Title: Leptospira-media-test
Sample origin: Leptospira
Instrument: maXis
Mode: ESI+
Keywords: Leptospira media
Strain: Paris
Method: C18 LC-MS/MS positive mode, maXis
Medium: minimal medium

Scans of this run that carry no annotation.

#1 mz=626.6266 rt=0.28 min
244.868 | 0.04
302.832 | 0.05
541.009 | 0.12
542.013 | 0.05
559.022 | 0.05
623.031 | 1.00
624.033 | 0.56
625.036 | 0.07

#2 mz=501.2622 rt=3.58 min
89.060 | 0.11
137.059 | 0.10
155.076 | 0.06
233.070 | 0.05
251.085 | 0.05
261.130 | 0.06
305.158 | 0.06
331.173 | 0.05
349.187 | 0.06
393.208 | 0.07
437.242 | 0.07
476.241 | 0.07
498.252 | 0.69
498.750 | 0.41
499.256 | 0.24
501.261 | 1.00

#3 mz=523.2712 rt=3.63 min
89.060 | 0.07
133.085 | 0.13
155.074 | 0.06
217.103 | 0.07
243.131 | 0.05
261.132 | 0.07
305.155 | 0.06
349.183 | 0.13
393.209 | 0.11
394.211 | 0.06
437.239 | 0.08
498.253 | 0.09
498.758 | 0.04
520.264 | 0.50
520.766 | 0.39
521.269 | 0.21
521.766 | 0.05
523.273 | 1.00

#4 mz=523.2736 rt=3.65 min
89.060 | 0.09
133.085 | 0.16
217.103 | 0.05
277.086 | 0.05
305.156 | 0.05
349.181 | 0.06
393.211 | 0.16
437.238 | 0.06
498.257 | 0.07
520.265 | 0.55
520.763 | 0.43
521.265 | 0.25
521.770 | 0.09
523.271 | 1.00

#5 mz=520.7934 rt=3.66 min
87.047 | 0.28
89.061 | 0.65
111.042 | 0.27
133.087 | 1.00
155.072 | 0.28
177.112 | 0.26
217.105 | 0.31
233.075 | 0.27
305.154 | 0.48
337.107 | 0.26
349.183 | 0.50
437.242 | 0.50
481.258 | 0.32
498.754 | 0.30

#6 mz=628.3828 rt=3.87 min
87.046 | 0.15
89.061 | 0.57
111.044 | 0.12
133.085 | 1.00
134.091 | 0.13
155.073 | 0.11
157.089 | 0.13
173.084 | 0.15
177.113 | 0.38
217.109 | 0.18
243.125 | 0.15
261.132 | 0.31
287.148 | 0.24
305.154 | 0.18
349.185 | 0.28
393.208 | 0.40
437.237 | 0.52
481.263 | 0.35
482.267 | 0.11
525.287 | 0.26
591.299 | 0.11
625.033 | 0.21

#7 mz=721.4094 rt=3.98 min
89.060 | 0.29
131.070 | 0.08
133.086 | 0.52
155.068 | 0.07
177.113 | 0.20
199.095 | 0.06
261.129 | 0.06
287.150 | 0.07
305.158 | 0.18
349.182 | 0.19
375.203 | 0.07
393.209 | 0.18
437.235 | 0.23
438.242 | 0.08
481.264 | 0.21
525.286 | 0.20
569.311 | 0.09
613.337 | 0.08
718.383 | 1.00
718.883 | 0.90
719.387 | 0.37
719.887 | 0.14

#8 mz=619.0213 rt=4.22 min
289.943 | 0.05
331.953 | 0.08
351.961 | 0.07
393.970 | 0.21
413.978 | 0.14
415.975 | 0.15
455.987 | 0.18
475.994 | 0.22
477.990 | 0.40
478.988 | 0.05
540.006 | 1.00
541.008 | 0.07
558.016 | 0.38

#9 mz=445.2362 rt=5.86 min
120.966 | 0.15
154.943 | 0.05
172.954 | 0.05
195.002 | 0.14
210.971 | 0.05
228.980 | 0.06
229.218 | 0.04
285.244 | 0.56
286.250 | 0.10
290.937 | 0.06
308.945 | 0.17
325.237 | 0.07
326.960 | 0.05
364.973 | 0.07
387.190 | 0.14
405.203 | 1.00
406.208 | 0.08
421.168 | 0.28
422.178 | 0.05
439.178 | 0.28
440.188 | 0.05

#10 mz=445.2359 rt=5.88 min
120.968 | 0.12
136.930 | 0.08
154.944 | 0.06
192.960 | 0.06
195.004 | 0.13
210.967 | 0.08
228.976 | 0.13
246.991 | 0.06
285.242 | 0.74
286.246 | 0.09
290.934 | 0.07
308.944 | 0.26
325.235 | 0.08
326.954 | 0.08
364.970 | 0.07
387.190 | 0.09
405.201 | 1.00
406.205 | 0.10
421.166 | 0.27
422.168 | 0.06
439.178 | 0.36
440.179 | 0.05

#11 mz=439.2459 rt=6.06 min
155.009 | 0.04
268.264 | 0.15
269.269 | 0.04
299.259 | 1.00
300.262 | 0.19

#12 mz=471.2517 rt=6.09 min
120.965 | 0.14
154.943 | 0.06
172.959 | 0.07
190.967 | 0.08
195.004 | 0.14
246.989 | 0.06
285.249 | 0.06
308.940 | 0.07
311.260 | 0.45
312.264 | 0.07
351.249 | 0.08
413.205 | 0.11
429.166 | 0.06
431.107 | 0.05
431.217 | 1.00
432.227 | 0.13
447.182 | 0.37
448.186 | 0.09
465.191 | 0.10

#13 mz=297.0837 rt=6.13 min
73.049 | 0.05
225.044 | 0.47
226.041 | 0.06
227.027 | 0.07
248.985 | 0.07
265.021 | 0.23
266.023 | 0.07
267.000 | 0.62
268.001 | 0.18
268.991 | 0.10
281.050 | 0.21
282.054 | 0.06
283.031 | 1.00
284.034 | 0.26
285.031 | 0.20

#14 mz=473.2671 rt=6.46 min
120.965 | 0.07
154.942 | 0.07
190.963 | 0.06
195.002 | 0.18
210.969 | 0.06
228.979 | 0.11
246.989 | 0.05
270.930 | 0.05
290.935 | 0.05
308.945 | 0.20
313.274 | 0.58
314.277 | 0.10
326.956 | 0.08
353.268 | 0.05
364.970 | 0.07
382.980 | 0.05
415.223 | 0.13
433.233 | 1.00
434.238 | 0.08
449.199 | 0.37
450.201 | 0.07
467.208 | 0.23

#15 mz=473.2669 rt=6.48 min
120.964 | 0.09
136.932 | 0.06
154.941 | 0.07
172.953 | 0.06
195.003 | 0.11
210.966 | 0.05
228.978 | 0.13
270.927 | 0.07
290.935 | 0.06
308.945 | 0.19
313.274 | 0.61
314.280 | 0.12
326.956 | 0.07
353.261 | 0.05
364.972 | 0.08
415.227 | 0.09
433.234 | 1.00
434.234 | 0.10
449.199 | 0.35
450.199 | 0.05
467.209 | 0.26
468.208 | 0.06

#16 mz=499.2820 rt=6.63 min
154.942 | 0.05
190.964 | 0.04
195.004 | 0.09
210.967 | 0.05
228.979 | 0.09
308.946 | 0.07
339.224 | 0.08
339.290 | 0.42
340.293 | 0.08
364.972 | 0.04
379.280 | 0.04
441.237 | 0.08
457.205 | 0.13
459.250 | 1.00
460.255 | 0.10
475.215 | 0.98
476.218 | 0.31
477.221 | 0.04
493.223 | 0.10

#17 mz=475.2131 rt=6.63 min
155.012 | 0.04
265.254 | 0.04
308.297 | 0.21
339.290 | 1.00
475.214 | 0.10

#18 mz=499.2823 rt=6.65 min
120.966 | 0.04
172.953 | 0.06
195.002 | 0.11
210.969 | 0.04
228.980 | 0.08
308.943 | 0.08
313.276 | 0.05
339.291 | 0.45
340.294 | 0.11
364.974 | 0.08
379.279 | 0.04
441.237 | 0.08
457.205 | 0.09
459.249 | 0.96
460.251 | 0.17
475.214 | 1.00
476.215 | 0.25
493.223 | 0.12

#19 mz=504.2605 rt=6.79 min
176.992 | 0.34
195.003 | 0.51
269.040 | 0.16
313.274 | 1.00
314.278 | 0.17
353.265 | 0.04
415.225 | 0.14
416.229 | 0.05
433.235 | 0.17
459.253 | 0.07
489.254 | 0.04

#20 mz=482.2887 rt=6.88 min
98.983 | 0.09
155.010 | 0.11
173.019 | 0.07
239.238 | 0.06
313.276 | 1.00
314.278 | 0.17
339.292 | 0.07

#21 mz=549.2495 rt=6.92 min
136.933 | 0.06
154.943 | 0.06
172.952 | 0.07
210.967 | 0.04
228.978 | 0.14
246.991 | 0.06
334.084 | 0.05
339.221 | 0.08
343.085 | 0.11
357.231 | 0.07
419.187 | 0.04
457.202 | 0.18
457.711 | 0.07
475.214 | 1.00
476.217 | 0.25
477.237 | 0.04
493.223 | 0.14
494.223 | 0.05
549.247 | 0.12

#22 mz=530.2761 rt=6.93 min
109.100 | 0.05
121.102 | 0.04
176.994 | 0.26
195.003 | 0.58
198.977 | 0.06
265.256 | 0.07
269.039 | 0.06
339.289 | 1.00
340.294 | 0.18
364.971 | 0.06
437.206 | 0.06
441.238 | 0.18
459.249 | 0.09
515.279 | 0.06

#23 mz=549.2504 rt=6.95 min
210.966 | 0.06
228.976 | 0.09
246.985 | 0.05
339.222 | 0.11
343.087 | 0.10
419.187 | 0.04
457.205 | 0.12
457.701 | 0.04
475.145 | 0.04
475.213 | 1.00
476.219 | 0.19
477.221 | 0.07
493.217 | 0.08
494.222 | 0.04
549.250 | 0.12

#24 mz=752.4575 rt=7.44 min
89.062 | 0.07
133.085 | 0.12
175.099 | 0.05
177.114 | 0.06
283.263 | 0.35
284.264 | 0.07
749.445 | 0.21
749.949 | 0.13
750.442 | 0.10
752.453 | 1.00

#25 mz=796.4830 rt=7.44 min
89.060 | 0.08
133.086 | 0.13
177.116 | 0.07
283.264 | 0.37
284.269 | 0.09
311.298 | 0.04
481.268 | 0.05
764.953 | 0.03
793.481 | 0.09
793.970 | 0.14
794.477 | 0.11
794.964 | 0.05
796.478 | 1.00

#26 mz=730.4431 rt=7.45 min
89.061 | 0.13
133.089 | 0.13
283.265 | 0.41
284.267 | 0.12
481.264 | 0.05
727.428 | 0.09
727.933 | 0.15
728.436 | 0.11
730.438 | 1.00

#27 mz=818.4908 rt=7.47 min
89.060 | 0.03
133.086 | 0.11
177.109 | 0.05
283.264 | 0.42
284.266 | 0.08
309.273 | 0.03
311.292 | 0.03
327.210 | 0.03
437.236 | 0.03
481.258 | 0.04
815.490 | 0.08
815.984 | 0.16
816.487 | 0.09
816.982 | 0.04
818.491 | 1.00

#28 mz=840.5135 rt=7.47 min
89.059 | 0.04
133.085 | 0.15
177.112 | 0.04
283.264 | 0.58
284.266 | 0.16
291.231 | 0.04
309.290 | 0.04
331.181 | 0.04
437.245 | 0.05
481.263 | 0.04
525.279 | 0.04
613.337 | 0.04
837.496 | 0.16
838.001 | 0.12
838.498 | 0.13
839.005 | 0.04
840.506 | 1.00

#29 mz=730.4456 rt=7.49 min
89.059 | 0.02
131.072 | 0.03
133.086 | 0.13
177.115 | 0.04
239.236 | 0.04
283.265 | 0.54
284.268 | 0.08
310.280 | 0.03
393.213 | 0.03
727.432 | 0.19
727.939 | 0.10
728.433 | 0.07
728.933 | 0.03
730.439 | 1.00

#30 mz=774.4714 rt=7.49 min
89.060 | 0.04
133.086 | 0.08
177.112 | 0.05
261.132 | 0.03
283.264 | 0.55
284.268 | 0.10
305.159 | 0.02
375.199 | 0.03
771.457 | 0.11
771.960 | 0.13
772.461 | 0.08
772.956 | 0.03
774.468 | 1.00

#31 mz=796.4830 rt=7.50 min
89.060 | 0.05
133.086 | 0.11
177.112 | 0.09
178.114 | 0.02
210.115 | 0.02
283.263 | 0.56
284.266 | 0.11
305.155 | 0.03
419.227 | 0.02
437.238 | 0.02
525.286 | 0.02
752.957 | 0.02
793.467 | 0.18
793.963 | 0.12
794.473 | 0.09
794.526 | 0.04
796.480 | 1.00

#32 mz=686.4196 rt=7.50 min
89.063 | 0.04
111.047 | 0.05
133.084 | 0.20
177.118 | 0.04
199.097 | 0.04
283.263 | 0.36
284.269 | 0.14
287.150 | 0.04
309.280 | 0.13
310.286 | 0.06
683.405 | 0.22
683.900 | 0.13
684.406 | 0.05
686.410 | 1.00

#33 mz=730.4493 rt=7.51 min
89.060 | 0.07
111.045 | 0.03
133.087 | 0.11
177.108 | 0.04
283.264 | 0.60
284.266 | 0.15
287.147 | 0.02
309.282 | 0.05
331.179 | 0.03
437.238 | 0.03
727.432 | 0.17
727.933 | 0.09
728.431 | 0.06
728.928 | 0.03
730.441 | 1.00

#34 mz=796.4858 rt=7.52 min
89.059 | 0.04
111.044 | 0.02
133.085 | 0.08
177.112 | 0.07
255.232 | 0.03
283.264 | 0.50
284.268 | 0.11
285.268 | 0.03
305.153 | 0.02
349.191 | 0.02
375.202 | 0.03
481.258 | 0.02
708.924 | 0.02
793.482 | 0.15
793.970 | 0.14
794.483 | 0.08
796.479 | 1.00

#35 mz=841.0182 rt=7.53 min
133.087 | 0.25
177.113 | 0.13
255.231 | 0.11
283.264 | 1.00
284.266 | 0.26
309.282 | 0.07
525.289 | 0.05
818.479 | 0.04
837.492 | 0.15
837.991 | 0.14
838.504 | 0.11
838.555 | 0.07
838.998 | 0.07
839.493 | 0.05

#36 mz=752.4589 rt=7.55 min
89.061 | 0.04
133.085 | 0.11
177.114 | 0.03
255.228 | 0.03
283.263 | 0.57
284.267 | 0.14
287.151 | 0.02
309.282 | 0.03
749.444 | 0.13
749.948 | 0.10
750.443 | 0.09
750.943 | 0.03
752.453 | 1.00

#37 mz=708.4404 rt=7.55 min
89.060 | 0.05
133.085 | 0.11
177.112 | 0.05
283.264 | 1.00
284.269 | 0.18
309.281 | 0.11
437.238 | 0.04
525.284 | 0.05
705.421 | 0.23
705.919 | 0.16
706.415 | 0.12
706.487 | 0.05
706.745 | 0.05
706.920 | 0.07

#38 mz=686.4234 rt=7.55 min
87.047 | 0.03
89.059 | 0.04
133.086 | 0.18
137.059 | 0.03
155.068 | 0.03
177.114 | 0.07
283.212 | 0.03
283.263 | 0.62
284.267 | 0.11
287.153 | 0.04
309.280 | 0.17
310.281 | 0.03
327.178 | 0.03
437.235 | 0.03
481.265 | 0.04
581.964 | 0.04
613.337 | 0.03
683.405 | 0.15
683.913 | 0.15
684.407 | 0.07
684.908 | 0.07
686.416 | 1.00

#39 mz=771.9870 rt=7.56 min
89.061 | 0.07
133.085 | 0.13
177.113 | 0.06
255.235 | 0.04
283.263 | 1.00
284.269 | 0.15
481.256 | 0.05

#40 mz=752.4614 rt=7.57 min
89.060 | 0.05
133.085 | 0.16
177.115 | 0.04
283.264 | 0.72
284.266 | 0.13
309.278 | 0.03
749.440 | 0.13
749.947 | 0.14
750.441 | 0.06
750.949 | 0.06
752.451 | 1.00

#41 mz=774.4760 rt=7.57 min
89.061 | 0.07
133.088 | 0.22
177.114 | 0.07
283.264 | 1.00
284.267 | 0.23
331.176 | 0.04
771.455 | 0.22
771.959 | 0.24
772.459 | 0.10
772.964 | 0.10

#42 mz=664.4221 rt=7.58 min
89.060 | 0.11
133.086 | 0.19
177.111 | 0.06
243.121 | 0.04
255.234 | 0.04
283.205 | 0.04
283.265 | 1.00
284.265 | 0.13
309.277 | 0.21
525.291 | 0.06
622.031 | 0.08
661.390 | 0.13
661.893 | 0.15
662.392 | 0.07
662.717 | 0.10

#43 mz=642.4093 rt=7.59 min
89.061 | 0.17
131.075 | 0.06
133.086 | 0.36
243.122 | 0.06
265.255 | 0.07
283.264 | 1.00
284.269 | 0.13
287.150 | 0.06
309.279 | 0.65
310.284 | 0.23
419.233 | 0.05
537.936 | 0.10
620.696 | 0.09
621.034 | 0.11
621.373 | 0.06
639.382 | 0.34
639.881 | 0.23
640.378 | 0.08

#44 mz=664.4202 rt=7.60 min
89.060 | 0.12
133.086 | 0.18
177.112 | 0.07
283.263 | 1.00
284.264 | 0.10
285.270 | 0.05
309.282 | 0.19
310.282 | 0.06
437.239 | 0.05
622.029 | 0.06
661.396 | 0.20
661.894 | 0.15
662.392 | 0.04
662.715 | 0.06

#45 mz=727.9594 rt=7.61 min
89.061 | 0.09
133.087 | 0.20
177.113 | 0.07
283.264 | 1.00
284.266 | 0.14
309.280 | 0.05
481.264 | 0.05

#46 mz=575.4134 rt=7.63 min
133.087 | 0.02
247.208 | 0.02
283.264 | 0.17
284.264 | 0.04
309.280 | 0.02
393.209 | 0.02
572.039 | 0.02
575.413 | 1.00

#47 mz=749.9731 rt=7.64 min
89.060 | 0.07
133.085 | 0.11
283.265 | 1.00
284.267 | 0.22
309.279 | 0.09
311.292 | 0.06
437.236 | 0.05
481.264 | 0.06

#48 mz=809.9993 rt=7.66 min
89.060 | 0.08
133.084 | 0.17
177.112 | 0.09
283.175 | 0.05
283.264 | 0.12
309.280 | 0.79
310.283 | 0.17
311.293 | 0.09
375.199 | 0.05
525.291 | 0.04
752.451 | 0.04
774.472 | 0.04
806.475 | 0.09
806.980 | 0.20
807.475 | 0.10
809.988 | 1.00

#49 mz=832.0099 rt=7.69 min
89.061 | 0.03
133.086 | 0.11
177.112 | 0.04
309.280 | 0.71
310.284 | 0.18
311.296 | 0.05
375.204 | 0.04
481.257 | 0.03
525.284 | 0.04
828.493 | 0.08
828.994 | 0.11
829.490 | 0.06
829.994 | 0.04
831.999 | 1.00

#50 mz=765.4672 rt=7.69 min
87.046 | 0.03
89.061 | 0.05
133.086 | 0.14
177.112 | 0.04
265.253 | 0.05
283.264 | 0.09
309.279 | 0.52
310.282 | 0.14
331.177 | 0.03
349.186 | 0.03
437.241 | 0.03
481.259 | 0.03
730.426 | 0.03
743.451 | 0.04
762.448 | 0.11
762.952 | 0.13
763.458 | 0.05
763.965 | 0.04
765.460 | 1.00

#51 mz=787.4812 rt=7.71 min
89.062 | 0.04
133.085 | 0.09
177.115 | 0.04
309.280 | 0.69
310.284 | 0.12
311.293 | 0.06
481.259 | 0.03
784.460 | 0.08
784.957 | 0.10
785.427 | 0.03
785.468 | 0.05
787.470 | 1.00

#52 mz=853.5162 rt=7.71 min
89.062 | 0.07
133.087 | 0.06
177.112 | 0.06
309.280 | 0.59
310.280 | 0.10
437.238 | 0.02
850.506 | 0.13
851.001 | 0.07
851.512 | 0.09
852.003 | 0.03
853.511 | 1.00

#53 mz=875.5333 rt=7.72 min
89.060 | 0.04
133.086 | 0.10
157.084 | 0.03
177.114 | 0.04
309.279 | 0.63
310.283 | 0.11
311.252 | 0.03
311.282 | 0.04
481.279 | 0.03
872.510 | 0.07
873.000 | 0.07
873.040 | 0.07
873.524 | 0.07
874.022 | 0.03
875.526 | 1.00

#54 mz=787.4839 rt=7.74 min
89.061 | 0.05
133.087 | 0.08
177.114 | 0.06
309.280 | 0.50
310.283 | 0.15
311.303 | 0.03
353.308 | 0.02
784.462 | 0.15
784.975 | 0.12
785.469 | 0.09
785.965 | 0.03
787.474 | 1.00

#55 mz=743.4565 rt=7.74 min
89.058 | 0.06
111.040 | 0.04
133.086 | 0.11
135.116 | 0.05
177.114 | 0.06
239.151 | 0.04
287.150 | 0.05
309.280 | 0.84
310.280 | 0.13
311.292 | 0.13
597.292 | 0.06
686.415 | 0.06
740.440 | 0.18
740.937 | 0.11
741.452 | 0.08
743.447 | 1.00

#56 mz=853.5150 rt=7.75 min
89.061 | 0.07
121.101 | 0.04
133.086 | 0.18
177.109 | 0.06
199.132 | 0.04
309.280 | 0.68
310.284 | 0.15
311.296 | 0.07
787.478 | 0.06
849.554 | 0.11
850.511 | 0.11
851.015 | 0.12
851.537 | 0.22
852.010 | 0.07
853.513 | 1.00

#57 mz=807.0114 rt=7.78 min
89.061 | 0.22
133.087 | 0.41
297.279 | 0.22
309.279 | 1.00
310.281 | 0.21
311.293 | 0.29
803.483 | 0.36
803.975 | 0.31
804.487 | 0.33

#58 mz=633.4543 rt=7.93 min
133.082 | 0.03
311.291 | 0.08
633.453 | 1.00

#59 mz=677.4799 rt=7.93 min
89.059 | 0.05
309.285 | 0.05
311.296 | 0.20
312.295 | 0.07
677.483 | 1.00

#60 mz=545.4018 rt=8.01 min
283.264 | 0.03
528.468 | 0.03
545.402 | 1.00

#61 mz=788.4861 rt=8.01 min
131.072 | 0.06
133.085 | 0.07
155.073 | 0.07
177.116 | 0.10
309.273 | 0.06
311.296 | 0.56
312.302 | 0.14
766.470 | 0.08
785.471 | 0.08
785.969 | 0.15
788.484 | 1.00

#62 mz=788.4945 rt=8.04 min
89.060 | 0.08
133.087 | 0.08
177.114 | 0.06
309.281 | 0.05
311.295 | 0.64
312.297 | 0.20
481.255 | 0.08
785.472 | 0.18
785.809 | 0.05
785.978 | 0.09
786.475 | 0.07
786.975 | 0.05
788.484 | 1.00

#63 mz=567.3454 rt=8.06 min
89.062 | 0.03
283.264 | 0.33
284.267 | 0.06
311.297 | 0.10
565.329 | 0.04
567.344 | 1.00
